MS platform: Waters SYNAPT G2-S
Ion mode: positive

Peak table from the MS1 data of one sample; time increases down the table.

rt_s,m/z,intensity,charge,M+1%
599,193.118,1.5e2,-,-
599,409.229,1.3e2,-,-
600,413.272,3.6e2,-,-
600,281.099,2.3e2,-,-
600,411.146,1.6e2,-,-
600,145.030,1.5e2,-,-
601,345.206,3.9e2,-,-
601,99.506,3.9e2,-,-
601,361.179,2.7e2,-,-
601,181.928,1.5e2,-,-
601,131.944,1.4e2,-,-
601,219.051,3.0e2,-,-
601,105.947,2.6e2,-,-
601,199.176,2.6e2,-,-
601,156.884,2.3e2,-,-
601,232.886,1.6e2,-,-
601,219.090,1.5e2,-,-
602,180.076,2.5e2,-,-
602,171.114,2.4e2,-,-
602,149.017,2.0e2,-,-
602,247.164,1.8e2,-,-
602,165.086,1.4e2,-,-
602,116.099,1.4e2,-,-
603,107.079,3.5e2,-,-
603,341.196,3.0e2,-,-
603,307.134,2.9e2,-,-
603,291.154,2.6e2,-,-
603,271.263,2.4e2,-,-
603,495.210,1.8e2,-,-
603,169.117,1.6e2,-,-
603,267.157,1.5e2,-,-
604,213.106,3.4e2,-,-
604,221.148,3.4e2,-,-
604,606.308,3.0e2,-,-
604,122.055,1.7e2,-,-
604,186.998,1.3e2,-,-
605,99.962,3.4e2,-,-
605,140.990,3.0e2,-,-
605,163.143,2.7e2,-,-
605,491.292,2.7e2,-,-
605,558.436,2.5e2,-,-
605,140.061,2.1e2,-,-
605,371.191,1.6e2,-,-
605,325.142,1.1e2,-,-
605,331.210,1.1e2,-,-
607,264.078,3.2e2,-,-
607,209.149,2.8e2,-,-
607,281.101,1.6e2,-,-
607,116.967,1.4e2,-,-
607,124.949,1.3e2,-,-
608,273.169,4.1e2,-,-
608,237.144,3.8e2,-,-
608,291.158,3.5e2,-,-
608,263.160,2.5e2,-,-
608,279.157,2.4e2,-,-
608,347.220,1.9e2,-,-
608,299.111,1.5e2,-,-
608,310.214,1.3e2,-,-
608,297.168,3.3e2,-,-
608,262.108,3.1e2,-,-
608,189.159,2.6e2,-,-
608,235.167,2.6e2,-,-
608,305.154,2.5e2,-,-
608,236.168,2.1e2,-,-
608,307.187,1.7e2,-,-
608,311.166,1.2e2,-,-
608,222.120,9.0e1,-,-
609,193.154,3.9e2,-,-
609,259.127,3.4e2,-,-
609,345.206,3.3e2,-,-
609,219.132,2.6e2,-,-
609,295.194,2.0e2,-,-
609,114.084,1.5e2,-,-
610,174.143,3.1e2,-,-
610,109.962,2.3e2,-,-
610,265.177,2.1e2,-,-
610,190.928,1.7e2,-,-
610,302.081,1.6e2,-,-
610,383.216,1.6e2,-,-
610,337.214,1.5e2,-,-
610,257.133,3.6e2,-,-
610,182.185,3.1e2,-,-
610,237.146,2.8e2,-,-
610,271.150,1.8e2,-,-
610,142.980,1.5e2,-,-
610,151.105,1.4e2,-,-
610,174.121,1.0e2,-,-
610,612.265,9.4e1,-,-
611,343.211,4.4e2,-,-
611,253.137,3.0e2,-,-
611,179.138,2.9e2,-,-
611,199.174,2.4e2,-,-
611,440.219,2.0e2,-,-
611,359.183,1.8e2,-,-
611,123.110,1.7e2,-,-
611,297.165,1.6e2,-,-
611,215.140,1.4e2,-,-
612,157.078,3.7e2,-,-
612,271.261,1.9e2,-,-
612,275.160,1.8e2,-,-
